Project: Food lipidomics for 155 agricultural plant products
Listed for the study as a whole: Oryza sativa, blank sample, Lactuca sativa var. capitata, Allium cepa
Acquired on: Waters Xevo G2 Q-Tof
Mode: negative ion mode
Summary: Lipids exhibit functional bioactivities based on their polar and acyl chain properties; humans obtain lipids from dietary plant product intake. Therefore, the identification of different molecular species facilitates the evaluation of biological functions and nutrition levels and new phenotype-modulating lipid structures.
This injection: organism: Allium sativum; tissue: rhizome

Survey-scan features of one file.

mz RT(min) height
299.203 9.15 9.0e2
696.468 9.19 5.1e2
178.840 9.19 1.8e3
299.196 9.24 8.4e2
299.204 9.28 6.2e2
178.842 9.30 2.3e3
158.976 9.30 5.7e2
219.850 9.30 5.1e2
299.204 9.32 7.7e2
158.974 9.34 5.7e2
144.882 9.37 5.4e2
299.201 9.37 7.8e2
176.844 9.39 1.5e3
671.473 9.39 6.7e2
109.040 9.39 5.8e2
197.807 9.41 5.0e2
176.842 9.46 1.1e3
158.982 9.50 6.0e2
100.934 9.51 6.6e2
158.976 9.55 5.6e2
197.809 9.57 5.1e2
176.844 9.60 1.2e3
180.840 9.61 9.1e2
299.200 9.63 6.1e2
671.465 9.65 6.3e2
299.205 9.65 9.2e2
176.844 9.72 1.3e3
109.040 9.76 6.4e2
671.466 9.76 5.0e2
178.842 9.81 2.3e3
197.807 9.83 5.7e2
100.932 9.88 5.3e2
180.837 9.89 1.2e3
109.039 9.93 5.2e2
671.452 9.94 5.8e2
100.934 9.95 5.6e2
109.040 9.96 5.8e2
219.845 9.98 5.7e2
180.840 10.01 1.2e3
299.199 10.04 6.2e2
180.842 10.05 8.7e2
158.972 10.05 6.0e2
144.882 10.10 5.4e2
144.879 10.14 5.1e2
180.840 10.17 1.1e3
176.844 10.18 1.4e3
299.201 10.22 6.2e2
158.978 10.28 5.4e2
146.964 10.29 6.2e2
109.041 10.30 6.0e2
180.838 10.32 7.5e2
322.710 10.35 7.3e2
109.041 10.40 5.6e2
100.934 10.44 5.8e2
109.041 10.46 8.0e2
158.976 10.48 6.4e2
146.966 10.52 6.1e2
176.844 10.55 1.4e3
695.459 10.55 6.1e2
299.202 10.55 5.7e2
299.203 10.61 6.9e2
322.719 10.62 5.7e2
180.839 10.63 8.5e2
299.205 10.66 6.7e2
176.844 10.66 1.4e3
146.964 10.68 5.3e2
100.932 10.75 6.7e2
197.813 10.80 5.6e2
109.042 10.82 7.0e2
299.203 10.84 5.7e2
180.843 10.88 6.9e2
180.839 10.93 7.8e2
180.837 10.98 9.0e2
100.934 10.99 6.2e2
180.843 11.00 6.8e2
299.206 11.00 5.8e2
180.839 11.02 8.9e2
219.842 11.04 6.1e2
320.715 11.07 5.1e2
299.202 11.13 5.2e2
158.974 11.15 5.3e2
100.933 11.20 6.8e2
109.041 11.21 5.4e2
100.933 11.30 5.1e2
299.196 11.31 7.1e2
299.202 11.36 5.8e2
109.042 11.39 9.3e2
216.877 11.40 5.8e2
158.974 11.40 5.0e2
299.200 11.45 7.5e2
158.971 11.45 5.3e2
109.039 11.55 5.2e2
178.842 11.56 2.0e3
142.886 11.59 6.6e2
219.844 11.59 5.4e2
320.719 11.59 5.3e2
142.881 11.64 7.7e2
180.840 11.66 1.1e3
197.808 11.70 5.2e2
322.715 11.73 6.3e2
176.843 11.77 1.6e3
176.841 11.84 1.2e3
100.932 11.87 5.0e2
176.842 11.91 1.6e3
344.188 11.92 6.4e2
180.842 11.95 8.7e2
109.040 11.96 5.1e2
109.041 12.00 7.2e2
322.715 12.03 5.2e2
146.968 12.05 5.8e2
322.723 12.08 5.2e2
144.880 12.09 5.9e2
146.964 12.10 5.5e2
180.839 12.11 1.0e3
219.848 12.12 5.1e2
176.843 12.13 1.2e3
322.716 12.18 5.3e2
146.966 12.19 6.2e2
299.201 12.21 6.2e2
671.463 12.23 5.1e2
158.974 12.24 7.6e2
100.933 12.24 5.8e2
180.836 12.31 9.4e2
299.203 12.34 7.0e2
109.039 12.34 5.5e2
146.965 12.40 5.3e2
109.041 12.49 5.2e2
324.709 12.49 5.0e2
176.843 12.51 1.8e3
146.967 12.52 5.5e2
243.903 12.58 6.2e2
671.464 12.60 6.6e2
180.839 12.60 1.1e3
176.845 12.62 9.8e2
109.039 12.64 5.0e2
144.885 12.64 5.0e2
146.965 12.64 6.3e2
119.945 12.65 6.0e2
178.842 12.67 2.4e3
299.198 12.67 6.1e2
142.883 12.68 5.2e2
671.459 12.73 5.6e2
187.941 12.74 5.1e2
322.712 12.75 5.1e2
176.844 12.77 1.3e3
695.470 12.83 5.6e2
219.844 12.87 5.7e2
180.839 12.88 1.1e3
320.721 12.88 6.4e2
176.843 12.89 1.5e3
109.041 12.93 8.9e2
174.958 12.93 6.0e2
174.953 12.99 6.1e2
322.714 13.00 5.6e2
180.840 13.03 9.0e2
160.842 13.04 6.3e2
146.966 13.07 5.9e2
174.955 13.08 7.3e2
109.041 13.09 6.4e2
134.865 13.11 6.0e2
162.839 13.11 5.0e2
174.953 13.14 5.2e2
176.842 13.16 1.1e3
134.867 13.17 5.0e2
160.842 13.20 7.4e2
162.842 13.21 5.0e2
180.923 13.21 6.6e2
136.862 13.32 5.5e2
189.856 13.35 7.1e2
134.867 13.37 5.8e2
187.863 13.39 6.0e2
109.041 13.41 6.0e2
132.868 13.43 5.0e2
180.923 13.46 5.6e2
134.867 13.48 5.7e2
219.845 13.52 5.3e2
132.868 13.53 5.5e2
180.922 13.54 5.4e2
176.844 13.55 1.0e3
187.862 13.56 5.3e2
180.926 13.57 5.6e2
180.841 13.57 6.6e2
134.870 13.58 5.0e2
322.714 13.62 5.3e2
134.868 13.63 5.0e2
134.864 13.66 9.5e2
132.867 13.74 5.4e2
134.865 13.80 5.3e2
109.044 13.83 5.7e2
187.862 13.84 5.7e2
182.922 13.85 5.4e2
132.867 13.86 7.6e2
180.924 13.88 6.2e2
176.843 13.89 9.9e2
180.839 13.92 5.5e2
180.922 13.93 5.7e2
187.862 13.95 8.6e2
134.866 13.96 6.2e2
176.840 13.96 8.2e2
180.926 14.05 5.9e2
